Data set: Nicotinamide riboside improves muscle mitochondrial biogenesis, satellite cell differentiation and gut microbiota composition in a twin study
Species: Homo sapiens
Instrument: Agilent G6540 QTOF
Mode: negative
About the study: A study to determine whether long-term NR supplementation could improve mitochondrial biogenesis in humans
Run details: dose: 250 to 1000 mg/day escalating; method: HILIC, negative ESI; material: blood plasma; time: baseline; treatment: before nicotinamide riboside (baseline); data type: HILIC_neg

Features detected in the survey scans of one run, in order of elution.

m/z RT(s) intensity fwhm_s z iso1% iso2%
280.987 661 1.5e3 19 - - -
537.003 661 1.2e3 9 - - -
442.992 661 1.2e3 26 - - -
310.994 661 1.1e3 24 - - -
534.995 661 1.4e3 16 - - -
540.991 661 1.4e3 6 - - -
484.999 661 1.3e3 15 - - -
644.993 661 1.2e3 9 - - -
747.003 661 9.5e2 15 - - -
883.005 661 9.4e2 19 - - -
284.997 661 9.3e2 3 - - -
994.998 661 9.2e2 7 - - -
468.996 662 1.5e3 17 - - -
472.998 662 1.4e3 20 - - -
579.000 662 1.3e3 18 - - -
330.988 662 1.3e3 13 - - -
402.997 662 1.2e3 6 - - -
694.999 662 1.2e3 23 - - -
561.000 662 1.2e3 15 - - -
735.003 662 1.1e3 13 - - -
861.001 662 9.9e2 20 - - -
847.008 662 9.8e2 9 - - -
989.016 662 9.7e2 19 - - -
192.990 662 9.2e2 11 - - -
823.000 662 9.1e2 20 - - -
272.994 662 9.1e2 10 - - -
649.001 662 1.4e3 32 - - -
705.003 662 1.3e3 36 - - -
729.007 662 1.2e3 11 - - -
563.002 662 1.2e3 7 - - -
989.000 662 9.1e2 7 - - -
506.994 663 1.3e3 18 - - -
677.004 663 1.2e3 15 - - -
610.996 663 1.2e3 18 - - -
721.003 663 1.2e3 20 - - -
736.997 663 1.2e3 7 - - -
641.001 663 1.1e3 4 - - -
608.996 663 1.1e3 6 - - -
783.000 663 1.0e3 12 - - -
987.010 663 1.0e3 17 - - -
843.008 663 9.7e2 7 - - -
889.005 663 9.3e2 28 - - -
702.995 664 1.3e3 7 - - -
693.002 664 1.3e3 20 - - -
504.993 664 1.2e3 5 - - -
262.994 664 1.1e3 20 - - -
282.994 664 1.0e3 5 - - -
603.003 664 1.4e3 7 - - -
366.991 664 1.3e3 13 - - -
793.003 664 1.2e3 20 - - -
542.992 664 1.2e3 7 - - -
302.987 664 1.2e3 4 - - -
732.999 664 1.1e3 20 - - -
815.001 664 1.1e3 12 - - -
766.999 664 1.1e3 13 - - -
687.000 665 1.4e3 25 - - -
644.998 665 1.2e3 5 - - -
973.018 665 9.7e2 17 - - -
334.987 666 1.4e3 20 - - -
678.997 666 1.4e3 7 - - -
511.000 666 1.3e3 9 - - -
697.007 666 1.2e3 6 - - -
728.997 666 1.1e3 18 - - -
785.003 666 1.1e3 21 - - -
252.991 666 1.1e3 9 - - -
745.002 666 1.1e3 21 - - -
673.002 666 9.9e2 5 - - -
684.998 666 9.2e2 17 - - -
532.998 666 1.4e3 17 - - -
601.003 666 1.3e3 7 - - -
460.993 666 1.3e3 10 - - -
656.999 666 1.2e3 20 - - -
448.991 666 1.2e3 2 - - -
625.003 666 1.2e3 7 - - -
748.996 666 1.2e3 4 - - -
935.006 666 9.6e2 35 - - -
691.000 667 1.4e3 23 - - -
526.993 667 1.4e3 32 - - -
284.993 667 1.2e3 6 - - -
868.998 667 1.0e3 15 - - -
1043.008 667 9.0e2 23 - - -
298.994 667 1.4e3 21 - - -
522.993 667 1.4e3 4 - - -
569.000 667 1.3e3 17 - - -
761.004 667 1.3e3 19 - - -
424.996 667 1.2e3 3 - - -
682.999 667 1.1e3 20 - - -
556.992 667 1.1e3 13 - - -
897.009 667 1.1e3 12 - - -
236.981 667 9.4e2 7 - - -
304.997 667 9.4e2 6 - - -
380.995 668 1.4e3 3 - - -
806.998 668 1.3e3 6 - - -
410.990 668 1.2e3 9 - - -
306.996 668 1.2e3 23 - - -
817.005 668 1.2e3 35 - - -
783.009 668 1.1e3 5 - - -
591.000 668 1.0e3 6 - - -
775.003 668 9.8e2 27 - - -
879.003 668 9.7e2 19 - - -
